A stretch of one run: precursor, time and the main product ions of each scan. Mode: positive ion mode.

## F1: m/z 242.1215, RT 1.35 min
```text
• 83.9802 : 134
• 157.0212 : 341
• 168.1657 : 240
• 172.0782 : 555
• 183.1756 : 344
• 197.1861 : 384
• 200.0107 : 851
• 200.9878 : 311
• 225.1971 : 999
```

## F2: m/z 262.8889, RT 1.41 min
```text
• 100.1099 : 55
• 104.9923 : 59
• 153.9896 : 50
• 164.9200 : 62
• 164.9309 : 105
• 177.1947 : 49
• 178.9651 : 51
• 179.2278 : 63
• 188.9730 : 50
• 252.8151 : 54
• 262.8891 : 999
```

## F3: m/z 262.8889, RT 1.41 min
```text
• 111.0935 : 31
• 125.0102 : 53
• 132.0490 : 169
• 135.0658 : 46
• 139.9360 : 30
• 146.1454 : 80
• 175.2130 : 99
• 179.0778 : 44
• 201.2101 : 156
• 203.0774 : 163
• 217.1562 : 142
• 218.0252 : 46
• 221.0266 : 61
• 221.9967 : 87
• 232.2548 : 53
• 244.0633 : 86
• 245.1961 : 999
• 246.2246 : 68
```

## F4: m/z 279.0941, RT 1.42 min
```text
• 164.9308 : 35
• 232.1814 : 26
• 260.9557 : 29
• 279.0941 : 999
```

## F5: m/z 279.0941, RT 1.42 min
```text
• 83.0756 : 171
• 109.1432 : 112
• 133.0841 : 98
• 141.0970 : 260
• 149.0044 : 430
• 167.0385 : 548
• 169.0527 : 133
• 173.0850 : 189
• 205.0301 : 854
• 219.0233 : 197
• 220.9734 : 435
• 223.1040 : 357
• 233.0849 : 248
• 237.2763 : 107
• 243.1038 : 431
• 251.2863 : 208
• 261.2876 : 999
• 262.1210 : 431
```

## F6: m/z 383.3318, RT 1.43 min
```text
• 131.0317 : 24
• 220.7496 : 29
• 247.2435 : 103
• 293.8297 : 29
• 307.2588 : 27
• 327.0798 : 137
• 380.8892 : 31
• 383.3325 : 999
```

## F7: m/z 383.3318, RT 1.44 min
```text
• 161.0807 : 163
• 163.2140 : 269
• 174.9623 : 223
• 191.1947 : 132
• 199.1940 : 106
• 227.1736 : 148
• 229.0443 : 119
• 247.2234 : 954
• 253.1493 : 176
• 291.2133 : 363
• 298.0166 : 130
• 322.9429 : 283
• 324.0341 : 112
• 325.3123 : 109
• 327.1723 : 624
• 328.1617 : 149
• 365.1890 : 999
• 366.3716 : 213
```

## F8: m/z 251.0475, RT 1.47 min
```text
• 148.8997 : 32
• 151.0754 : 65
• 155.1946 : 28
• 156.8705 : 45
• 175.0806 : 129
• 193.0944 : 107
• 209.1564 : 66
• 214.1768 : 67
• 215.2344 : 189
• 223.2067 : 80
• 233.1129 : 999
```

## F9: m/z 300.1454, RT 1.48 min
```text
• 97.1051 : 81
• 141.1869 : 39
• 158.0652 : 78
• 158.9541 : 120
• 162.9986 : 38
• 164.9402 : 57
• 191.2425 : 187
• 211.0875 : 78
• 240.7896 : 76
• 241.9209 : 41
• 242.8456 : 32
• 253.1972 : 49
• 258.2817 : 164
• 259.2604 : 63
• 282.2827 : 999
• 283.1278 : 655
```

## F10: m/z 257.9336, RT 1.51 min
```text
• 122.8478 : 342
• 126.9587 : 365
• 127.1339 : 325
• 143.0762 : 302
• 149.1660 : 367
• 180.2259 : 384
• 216.9112 : 289
• 245.7950 : 291
• 257.9330 : 999
```

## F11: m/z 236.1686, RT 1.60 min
```text
• 104.0518 : 999
• 137.1464 : 25
• 159.1333 : 234
• 164.1296 : 35
• 171.1728 : 107
• 177.1949 : 81
• 178.1472 : 23
• 194.0032 : 37
• 194.9621 : 148
• 198.2199 : 26
• 208.2586 : 45
• 218.2280 : 287
• 218.9709 : 70
```

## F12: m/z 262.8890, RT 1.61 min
```text
• 95.0507 : 79
• 105.1357 : 77
• 119.0591 : 129
• 132.0878 : 114
• 146.0425 : 106
• 161.1031 : 120
• 165.0830 : 90
• 167.0996 : 115
• 177.1253 : 104
• 193.0299 : 194
• 204.1935 : 229
• 219.0499 : 113
• 221.0836 : 145
• 227.1464 : 84
• 235.2144 : 290
• 236.0431 : 76
• 244.2335 : 174
• 245.1239 : 999
```

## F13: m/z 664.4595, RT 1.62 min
```text
• 551.3721 : 37
• 552.3314 : 126
• 607.5372 : 202
• 608.4209 : 999
```

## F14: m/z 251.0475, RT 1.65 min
```text
• 81.0340 : 30
• 95.1178 : 100
• 108.0282 : 49
• 111.1405 : 62
• 123.0560 : 39
• 127.1513 : 34
• 145.0815 : 63
• 147.1894 : 62
• 151.2001 : 53
• 157.0559 : 27
• 161.0674 : 77
• 175.0396 : 83
• 181.2177 : 84
• 191.1565 : 232
• 192.9912 : 256
• 197.0239 : 46
• 233.1805 : 999
• 234.1669 : 170
```

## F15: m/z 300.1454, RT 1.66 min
```text
• 109.0805 : 54
• 123.1161 : 87
• 159.0736 : 129
• 168.1464 : 109
• 186.0928 : 68
• 197.1786 : 73
• 198.1976 : 101
• 199.0797 : 112
• 201.0284 : 131
• 207.0576 : 63
• 220.1931 : 58
• 241.1812 : 97
• 243.2570 : 73
• 258.1855 : 109
• 264.2148 : 103
• 282.1897 : 347
• 283.2117 : 999
• 284.9323 : 57
```

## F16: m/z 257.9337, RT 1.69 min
```text
• 120.9627 : 370
• 163.2057 : 331
• 173.9353 : 365
• 194.0601 : 335
• 256.2082 : 343
• 257.9335 : 999
```

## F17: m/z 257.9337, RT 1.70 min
```text
• 136.1705 : 110
• 137.0813 : 111
• 140.0837 : 150
• 164.0876 : 103
• 196.1126 : 100
• 200.0939 : 48
• 209.2604 : 107
• 211.9260 : 45
• 215.1120 : 150
• 216.0863 : 86
• 217.1468 : 25
• 240.2884 : 999
• 241.0868 : 745
```

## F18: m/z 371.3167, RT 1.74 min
```text
• 101.1012 : 49
• 104.9946 : 26
• 111.0961 : 54
• 129.0634 : 334
• 147.0605 : 249
• 158.9759 : 223
• 241.1290 : 383
• 259.1537 : 999
• 265.3109 : 106
• 269.1639 : 40
• 277.0867 : 55
• 283.2674 : 67
• 311.1017 : 177
• 315.2063 : 54
• 327.1899 : 74
• 353.1489 : 211
• 354.0043 : 47
• 355.1904 : 26
```

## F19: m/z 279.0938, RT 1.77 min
```text
• 118.0421 : 26
• 148.8189 : 23
• 151.8122 : 26
• 156.0463 : 23
• 164.9290 : 33
• 279.0941 : 999
```

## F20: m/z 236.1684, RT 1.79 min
```text
• 104.1268 : 999
• 137.9517 : 30
• 152.0686 : 37
• 159.1008 : 141
• 193.1630 : 23
• 193.9417 : 24
• 195.1185 : 69
• 218.0858 : 220
```

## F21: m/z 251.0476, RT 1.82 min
```text
• 59.0688 : 100
• 113.1236 : 53
• 117.1326 : 120
• 133.1141 : 116
• 148.9904 : 103
• 150.8371 : 51
• 169.0912 : 59
• 175.0516 : 57
• 178.1885 : 56
• 189.1173 : 140
• 191.1302 : 78
• 192.9907 : 102
• 195.1328 : 79
• 209.1476 : 327
• 209.9339 : 66
• 215.0457 : 164
• 223.0956 : 135
• 233.0736 : 999
```

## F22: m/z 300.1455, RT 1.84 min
```text
• 89.1159 : 103
• 128.0759 : 40
• 138.8951 : 191
• 158.8725 : 74
• 163.9914 : 59
• 170.2046 : 66
• 200.0125 : 73
• 208.1815 : 87
• 215.0362 : 123
• 240.2865 : 305
• 242.0266 : 210
• 246.2915 : 73
• 255.0163 : 65
• 264.3001 : 115
• 265.1777 : 250
• 272.3430 : 86
• 282.2081 : 999
• 283.2170 : 881
```

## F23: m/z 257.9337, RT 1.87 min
```text
• 93.8836 : 213
• 141.0252 : 228
• 142.1597 : 217
• 182.8845 : 231
• 257.9342 : 999
```

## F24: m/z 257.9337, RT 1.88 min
```text
• 113.0305 : 177
• 159.0143 : 80
• 181.1379 : 141
• 182.0097 : 298
• 187.2080 : 55
• 199.1609 : 520
• 213.1378 : 664
• 214.0066 : 265
• 216.9523 : 230
• 222.1434 : 146
• 223.1284 : 235
• 240.1506 : 773
• 241.1383 : 999
```

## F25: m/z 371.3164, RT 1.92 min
```text
• 128.9582 : 608
• 146.9882 : 292
• 158.9491 : 261
• 169.8546 : 73
• 177.0549 : 40
• 241.0761 : 332
• 259.0671 : 999
• 265.2457 : 213
• 283.2526 : 165
• 287.0175 : 71
• 299.1727 : 60
• 309.3297 : 106
• 311.0465 : 91
• 312.9524 : 134
• 327.1974 : 65
• 329.0971 : 54
• 353.2634 : 205
• 354.1453 : 67
```

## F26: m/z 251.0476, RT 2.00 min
```text
• 81.0666 : 63
• 133.1033 : 52
• 141.0417 : 63
• 149.1540 : 55
• 153.0881 : 147
• 176.1898 : 100
• 177.1547 : 110
• 187.1774 : 87
• 191.1003 : 227
• 192.1425 : 102
• 192.9583 : 144
• 195.0209 : 88
• 209.1621 : 259
• 209.9861 : 212
• 215.1963 : 166
• 215.9482 : 87
• 219.1050 : 112
• 233.1745 : 999
```

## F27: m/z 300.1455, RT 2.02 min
```text
• 81.0576 : 76
• 97.0889 : 88
• 126.0927 : 119
• 128.0108 : 219
• 159.0249 : 326
• 198.8811 : 112
• 201.9598 : 107
• 225.1981 : 185
• 226.1949 : 133
• 237.1054 : 150
• 240.0766 : 230
• 241.0099 : 327
• 264.2534 : 153
• 265.3301 : 118
• 268.3340 : 89
• 271.0519 : 107
• 282.0131 : 999
• 283.1686 : 959
```

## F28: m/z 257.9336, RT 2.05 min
```text
• 136.0609 : 448
• 144.0766 : 428
• 191.0980 : 466
• 257.9328 : 999
```

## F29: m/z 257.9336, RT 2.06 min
```text
• 122.1350 : 396
• 137.0772 : 391
• 140.1726 : 357
• 143.9725 : 348
• 168.0864 : 389
• 169.0518 : 298
• 181.0574 : 515
• 186.0900 : 402
• 188.2271 : 559
• 196.0009 : 333
• 197.8976 : 780
• 199.1088 : 398
• 200.1672 : 710
• 216.1288 : 836
• 223.0058 : 581
• 226.2528 : 306
• 230.1841 : 332
• 241.2229 : 999
```

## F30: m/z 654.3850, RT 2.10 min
```text
• 444.1683 : 57
• 460.0608 : 32
• 460.8158 : 37
• 498.2399 : 45
• 539.0167 : 39
• 574.7559 : 80
• 611.4449 : 43
• 618.6670 : 120
• 623.3065 : 105
• 627.9526 : 123
• 630.6001 : 38
• 632.4169 : 47
• 634.4362 : 43
• 636.1014 : 105
• 637.1808 : 735
• 637.9080 : 55
• 641.1174 : 87
• 642.9889 : 999
```

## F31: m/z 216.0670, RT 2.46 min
```text
• 85.0818 : 287
• 110.9786 : 136
• 127.9390 : 999
• 154.0014 : 103
• 156.0682 : 175
• 184.1464 : 121
• 187.9947 : 85
• 199.0163 : 43
```

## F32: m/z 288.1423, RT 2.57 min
```text
• 152.1361 : 93
• 160.0030 : 56
• 164.1698 : 37
• 168.1118 : 99
• 182.0150 : 344
• 199.9082 : 70
• 201.0647 : 46
• 205.1373 : 55
• 217.8681 : 43
• 224.1903 : 41
• 226.0538 : 999
• 230.1208 : 80
• 242.1339 : 52
• 256.1214 : 105
• 259.2207 : 60
• 260.1472 : 45
• 270.1743 : 551
• 271.2272 : 161
```

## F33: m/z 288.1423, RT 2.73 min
```text
• 156.0541 : 32
• 182.1166 : 999
• 183.1808 : 92
• 199.9639 : 304
• 213.1987 : 56
• 214.2035 : 38
• 218.0587 : 75
• 224.0155 : 40
• 226.1072 : 838
• 228.0074 : 36
• 229.1548 : 107
• 242.2793 : 208
• 243.2144 : 95
• 245.2410 : 34
• 256.2008 : 196
• 269.1769 : 33
• 270.1241 : 337
• 271.2000 : 88
```

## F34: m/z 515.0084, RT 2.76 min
```text
• 104.9924 : 309
• 186.9959 : 999
• 268.9991 : 526
```

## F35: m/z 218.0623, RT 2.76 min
```text
• 130.0100 : 22
• 218.0620 : 999
```

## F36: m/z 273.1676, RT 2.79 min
```text
• 128.0770 : 468
• 147.0866 : 134
• 167.1277 : 251
• 171.1847 : 356
• 173.1910 : 297
• 184.1210 : 825
• 185.0816 : 999
• 186.1572 : 173
• 198.1145 : 140
• 216.1260 : 171
• 218.2206 : 202
• 226.1938 : 151
• 237.2163 : 268
• 241.1907 : 314
• 243.0133 : 126
• 245.1709 : 207
• 255.2377 : 849
• 256.2758 : 132
```

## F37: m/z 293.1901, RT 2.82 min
```text
• 100.0997 : 765
• 101.0875 : 148
• 128.8646 : 962
• 132.0168 : 41
• 149.0899 : 25
• 172.9875 : 27
• 194.0027 : 999
• 205.9603 : 38
• 229.1279 : 36
• 247.2602 : 20
• 260.9731 : 464
• 275.1367 : 263
```

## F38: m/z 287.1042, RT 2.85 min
```text
• 142.1027 : 173
• 156.0725 : 302
• 169.1736 : 176
• 171.0720 : 143
• 181.1686 : 175
• 182.0201 : 999
• 188.2413 : 213
• 200.0223 : 109
• 204.9727 : 106
• 226.1304 : 122
• 226.9306 : 160
• 228.1187 : 118
• 241.2086 : 117
• 245.2413 : 152
• 251.1218 : 130
• 255.1644 : 630
• 269.1096 : 901
• 270.1031 : 216
```

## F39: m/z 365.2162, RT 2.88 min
```text
• 101.0957 : 34
• 116.0386 : 61
• 132.0440 : 238
• 132.9788 : 89
• 215.1276 : 31
• 232.1487 : 37
• 246.1843 : 26
• 252.2325 : 311
• 253.2600 : 28
• 264.2547 : 70
• 265.1245 : 409
• 266.0514 : 999
• 278.1751 : 195
• 283.3062 : 46
• 319.2317 : 36
• 333.2119 : 648
• 334.2498 : 38
• 347.1488 : 74
```

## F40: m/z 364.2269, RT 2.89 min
```text
• 115.9770 : 87
• 131.9751 : 733
• 252.1509 : 35
• 265.0490 : 999
• 284.1338 : 21
• 333.1678 : 77
• 346.1671 : 33
```

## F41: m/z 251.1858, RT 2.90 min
```text
• 59.0709 : 376
• 101.0741 : 47
• 115.1265 : 50
• 117.0360 : 999
• 128.9773 : 21
• 135.0224 : 103
• 175.0689 : 652
• 193.0855 : 166
• 233.1274 : 282
```

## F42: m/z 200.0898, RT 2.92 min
```text
• 84.1148 : 73
• 85.1152 : 189
• 95.0942 : 137
• 106.0824 : 96
• 113.0867 : 65
• 118.0064 : 80
• 127.1378 : 54
• 130.1280 : 237
• 131.1344 : 146
• 138.1389 : 270
• 139.1818 : 251
• 140.0465 : 327
• 142.1733 : 122
• 147.1551 : 125
• 156.1420 : 161
• 171.2230 : 277
• 182.1419 : 999
• 183.1200 : 515
```

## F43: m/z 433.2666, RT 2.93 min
```text
• 130.0382 : 37
• 199.1229 : 999
• 401.2413 : 486
• 415.2981 : 43
• 416.2993 : 109
```

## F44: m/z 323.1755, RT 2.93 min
```text
• 96.0670 : 176
• 104.9926 : 999
• 117.8542 : 190
• 128.9538 : 954
• 130.0979 : 218
• 173.0809 : 193
• 186.9126 : 883
• 237.9456 : 223
• 241.0880 : 180
• 259.2040 : 200
```

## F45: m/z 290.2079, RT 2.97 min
```text
• 165.1367 : 164
• 184.0345 : 999
• 190.1502 : 193
• 202.0615 : 259
• 206.1304 : 138
• 208.1139 : 412
• 225.9964 : 130
• 228.1845 : 228
• 236.2910 : 144
• 245.1671 : 231
• 246.2347 : 175
• 254.1546 : 136
• 255.1241 : 350
• 258.1487 : 251
• 262.1535 : 316
• 272.2671 : 847
• 273.1937 : 844
• 275.0981 : 155
```

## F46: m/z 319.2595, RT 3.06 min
```text
• 88.1151 : 341
• 185.1306 : 81
• 187.1510 : 99
• 193.2001 : 91
• 213.0763 : 112
• 232.2419 : 169
• 245.1759 : 73
• 247.2013 : 63
• 255.2540 : 148
• 259.1597 : 77
• 263.1790 : 95
• 273.3340 : 671
• 275.2516 : 52
• 277.2840 : 75
• 280.8464 : 57
• 287.0688 : 100
• 301.2107 : 999
• 302.1377 : 86
```

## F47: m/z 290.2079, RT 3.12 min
```text
• 116.0886 : 84
• 143.1336 : 62
• 156.9313 : 77
• 169.7947 : 80
• 185.1544 : 572
• 186.1246 : 98
• 217.1074 : 281
• 220.1697 : 186
• 228.0245 : 147
• 233.1073 : 66
• 245.2713 : 184
• 246.2054 : 141
• 247.8915 : 96
• 254.1266 : 273
• 258.3102 : 239
• 259.0711 : 95
• 272.1985 : 999
• 273.1514 : 438
```

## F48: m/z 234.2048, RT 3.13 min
```text
• 109.1491 : 44
• 151.0815 : 999
• 152.1790 : 191
• 177.1052 : 75
• 202.2292 : 25
• 219.0827 : 78
```

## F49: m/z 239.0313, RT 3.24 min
```text
• 92.0126 : 31
• 98.1154 : 29
• 133.0860 : 176
• 194.0642 : 94
• 221.1179 : 71
• 239.0314 : 999
```

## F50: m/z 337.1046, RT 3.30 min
```text
• 135.1154 : 21
• 168.1192 : 44
• 185.1095 : 28
• 212.1284 : 334
• 231.1831 : 33
• 238.1156 : 999
• 255.3064 : 33
• 267.2558 : 243
• 273.2790 : 72
• 275.1942 : 32
• 292.2647 : 23
• 293.2268 : 22
• 301.2189 : 87
• 302.2250 : 23
• 309.2509 : 32
• 319.1924 : 578
• 320.1104 : 498
```

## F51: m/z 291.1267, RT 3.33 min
```text
• 184.9649 : 243
• 216.9913 : 999
• 235.0352 : 736
• 259.0517 : 330
• 273.0681 : 257
```

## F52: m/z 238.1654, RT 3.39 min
```text
• 118.1226 : 307
• 143.9735 : 336
• 167.9936 : 999
• 185.9833 : 362
```

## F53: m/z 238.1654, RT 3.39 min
```text
• 72.0327 : 160
• 73.0904 : 312
• 75.0844 : 759
• 103.1202 : 170
• 137.9298 : 105
• 152.1028 : 174
• 156.1013 : 183
• 161.1798 : 131
• 166.2044 : 125
• 168.0163 : 342
• 176.0171 : 251
• 178.1060 : 157
• 182.1175 : 132
• 197.1703 : 183
• 206.2025 : 142
• 210.1382 : 192
• 220.1367 : 999
• 221.0764 : 657
```

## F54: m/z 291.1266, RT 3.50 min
```text
• 157.0564 : 54
• 175.1102 : 20
• 184.9748 : 99
• 216.9861 : 515
• 234.9999 : 66
• 259.0501 : 999
• 273.1029 : 118
```

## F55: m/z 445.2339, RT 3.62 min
```text
• 131.9908 : 69
• 199.1606 : 87
• 220.9991 : 79
• 255.2114 : 143
• 303.2064 : 70
• 325.1210 : 73
• 330.3368 : 111
• 333.1718 : 192
• 363.2200 : 205
• 369.2578 : 63
• 381.3900 : 110
• 382.3125 : 102
• 387.2299 : 229
• 389.2576 : 174
• 418.2489 : 111
• 425.9234 : 143
• 427.1058 : 999
• 428.2006 : 137
```

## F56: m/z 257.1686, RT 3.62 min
```text
• 90.0295 : 77
• 102.0958 : 119
• 129.0656 : 76
• 134.9797 : 114
• 153.1670 : 76
• 173.1114 : 105
• 175.1633 : 117
• 194.1711 : 109
• 195.1128 : 804
• 197.1120 : 261
• 199.2565 : 80
• 207.2253 : 220
• 211.2074 : 125
• 215.2642 : 226
• 229.1646 : 366
• 230.0451 : 835
• 239.1263 : 999
• 240.2271 : 240
```

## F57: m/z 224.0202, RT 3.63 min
```text
• 105.0028 : 168
• 112.9868 : 74
• 119.0986 : 121
• 121.0685 : 39
• 139.1311 : 113
• 142.1332 : 252
• 146.1379 : 59
• 153.1572 : 116
• 165.1169 : 129
• 177.0138 : 357
• 178.0353 : 999
• 181.2130 : 74
• 181.9401 : 395
• 189.1711 : 188
• 196.1957 : 46
• 205.1615 : 192
• 206.1765 : 536
• 207.0899 : 322
```

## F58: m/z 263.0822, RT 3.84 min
```text
• 132.1493 : 87
• 149.1802 : 85
• 151.1697 : 66
• 157.1656 : 43
• 163.1351 : 92
• 165.1216 : 144
• 191.1884 : 70
• 192.0782 : 42
• 193.1098 : 79
• 205.1660 : 64
• 207.1888 : 64
• 216.9828 : 65
• 221.0897 : 120
• 231.1769 : 61
• 235.1798 : 63
• 244.2426 : 136
• 245.3055 : 999
• 246.2671 : 92
```

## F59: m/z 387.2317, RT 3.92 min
```text
• 90.9546 : 71
• 105.0701 : 207
• 120.9496 : 55
• 165.2035 : 69
• 173.9906 : 63
• 222.1927 : 62
• 313.8035 : 68
• 358.3268 : 64
• 360.2372 : 64
• 387.2372 : 999
```

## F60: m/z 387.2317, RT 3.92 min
```text
• 104.9843 : 340
• 198.9003 : 62
• 245.2512 : 104
• 250.8167 : 86
• 281.1112 : 999
• 303.1204 : 55
• 325.3439 : 135
• 327.1250 : 205
• 328.2039 : 79
• 329.2339 : 220
• 330.0310 : 58
• 331.2914 : 117
• 349.3313 : 100
• 351.0714 : 241
• 351.8756 : 114
• 355.2910 : 211
• 369.2354 : 790
• 370.2770 : 168
```

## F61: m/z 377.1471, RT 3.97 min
```text
• 98.9580 : 109
• 105.9958 : 117
• 134.1553 : 105
• 167.9946 : 214
• 168.9248 : 100
• 182.0093 : 231
• 210.0051 : 268
• 251.0489 : 235
• 291.0998 : 644
• 302.1861 : 201
• 314.2873 : 119
• 319.0949 : 999
• 323.0251 : 110
• 337.3617 : 109
• 360.1091 : 237
```

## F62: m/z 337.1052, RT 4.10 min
```text
• 103.1003 : 135
• 212.1702 : 153
• 235.1436 : 210
• 237.2120 : 246
• 238.2172 : 177
• 253.2027 : 101
• 265.2678 : 117
• 273.2953 : 155
• 275.3234 : 98
• 279.1396 : 248
• 281.2585 : 99
• 290.1515 : 100
• 291.2266 : 238
• 301.1340 : 363
• 309.2307 : 214
• 318.2627 : 548
• 319.2642 : 999
• 320.0045 : 116
```

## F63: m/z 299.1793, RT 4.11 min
```text
• 135.0355 : 36
• 159.1326 : 173
• 196.9754 : 46
• 198.1978 : 33
• 199.1048 : 33
• 217.0068 : 324
• 225.0629 : 144
• 237.1165 : 81
• 239.1691 : 81
• 243.1406 : 37
• 253.1212 : 999
• 254.1708 : 37
• 263.1497 : 95
• 267.1876 : 44
• 271.1426 : 40
• 280.2266 : 145
• 281.1231 : 961
• 282.2082 : 195
```

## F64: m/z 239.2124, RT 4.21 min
```text
• 88.0340 : 30
• 89.1103 : 43
• 112.0959 : 290
• 133.0906 : 92
• 157.1040 : 999
• 177.0810 : 24
• 203.1371 : 21
• 211.1312 : 27
• 221.1411 : 123
```

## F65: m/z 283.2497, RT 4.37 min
```text
• 89.0341 : 23
• 116.1481 : 173
• 124.9311 : 27
• 157.0957 : 38
• 166.1209 : 33
• 171.0950 : 30
• 177.1567 : 33
• 178.1537 : 38
• 199.1966 : 70
• 205.1798 : 39
• 213.2187 : 68
• 223.1088 : 52
• 226.2482 : 36
• 248.2105 : 546
• 251.2410 : 89
• 265.1830 : 438
• 266.2075 : 999
• 266.8302 : 46
```

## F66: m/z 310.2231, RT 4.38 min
```text
• 103.0238 : 200
• 103.0391 : 999
• 133.0857 : 210
• 142.9389 : 436
```

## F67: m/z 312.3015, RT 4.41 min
```text
• 108.0742 : 203
• 142.9390 : 999
• 156.1003 : 191
• 162.9039 : 200
• 194.1365 : 201
• 205.8632 : 205
• 224.7535 : 187
• 225.1868 : 442
• 266.9794 : 210
• 294.1838 : 221
• 312.2974 : 570
```

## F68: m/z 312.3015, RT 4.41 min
```text
• 88.0967 : 112
• 149.0837 : 51
• 191.9301 : 46
• 226.1342 : 77
• 238.1543 : 46
• 249.2828 : 52
• 252.2540 : 74
• 253.2070 : 83
• 254.1046 : 39
• 256.2071 : 59
• 266.1654 : 46
• 267.1758 : 88
• 270.1471 : 72
• 278.2587 : 82
• 280.2895 : 47
• 284.1983 : 100
• 294.1871 : 999
• 295.2827 : 449
```

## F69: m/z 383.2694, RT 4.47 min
```text
• 117.1340 : 999
• 157.1115 : 46
• 163.1883 : 39
• 233.1628 : 130
• 247.2117 : 223
• 277.1133 : 97
• 284.1243 : 46
• 291.2060 : 51
• 321.2560 : 144
• 323.1068 : 69
• 325.1362 : 82
• 327.1101 : 178
• 342.1241 : 40
• 347.2950 : 48
• 351.3263 : 60
• 355.2798 : 83
• 365.2752 : 325
• 366.2582 : 49
```

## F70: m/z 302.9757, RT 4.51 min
```text
• 123.1079 : 123
• 179.1393 : 84
• 193.0749 : 104
• 198.1513 : 119
• 205.1617 : 133
• 218.9397 : 143
• 221.2097 : 84
• 224.1233 : 69
• 227.2561 : 69
• 243.0258 : 76
• 247.1407 : 162
• 249.2607 : 128
• 256.2152 : 123
• 257.2419 : 715
• 261.0291 : 77
• 267.1519 : 167
• 284.3238 : 334
• 285.2171 : 999
```

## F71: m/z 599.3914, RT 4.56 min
```text
• 166.1199 : 38
• 184.0901 : 503
• 216.0412 : 293
• 227.2555 : 34
• 242.1568 : 54
• 298.1151 : 999
• 302.2177 : 212
• 367.3611 : 29
• 385.2448 : 282
• 416.1834 : 44
• 459.1770 : 82
• 463.0419 : 39
• 467.3619 : 177
• 499.2266 : 403
• 564.2990 : 32
• 581.2880 : 44
• 582.1153 : 107
• 587.3106 : 24
```

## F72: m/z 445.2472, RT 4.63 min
```text
• 230.1528 : 243
• 243.3048 : 265
• 333.1548 : 534
• 337.1683 : 200
• 338.1760 : 263
• 339.1465 : 272
• 344.3440 : 230
• 351.2886 : 267
• 360.1774 : 287
• 382.0623 : 194
• 385.1962 : 266
• 387.1721 : 358
• 404.0562 : 291
• 409.2626 : 265
• 413.3440 : 161
• 427.3506 : 999
• 428.1858 : 641
• 436.9982 : 306
```

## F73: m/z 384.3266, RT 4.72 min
```text
• 105.0766 : 615
• 131.0819 : 151
• 143.1520 : 152
• 163.1668 : 183
• 185.0531 : 174
• 215.0408 : 151
• 239.2690 : 193
• 247.2952 : 501
• 253.1461 : 391
• 257.1661 : 980
• 278.2479 : 275
• 314.3023 : 676
• 322.2792 : 295
• 334.7830 : 999
• 348.3738 : 176
• 365.2964 : 154
• 366.2895 : 856
• 367.2527 : 789
```

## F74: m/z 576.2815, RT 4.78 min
```text
• 148.9996 : 140
• 162.9921 : 545
• 379.1618 : 733
• 393.1585 : 121
• 557.3643 : 32
• 559.1126 : 999
```

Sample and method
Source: Homo sapiens
Instrument: LTQ Orbitrap Velos
Preparation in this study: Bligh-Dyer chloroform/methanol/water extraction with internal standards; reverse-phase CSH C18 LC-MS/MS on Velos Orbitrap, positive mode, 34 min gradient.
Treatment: mock infection
Strain: HEK293T-ACE2
Material: cells
Dataset: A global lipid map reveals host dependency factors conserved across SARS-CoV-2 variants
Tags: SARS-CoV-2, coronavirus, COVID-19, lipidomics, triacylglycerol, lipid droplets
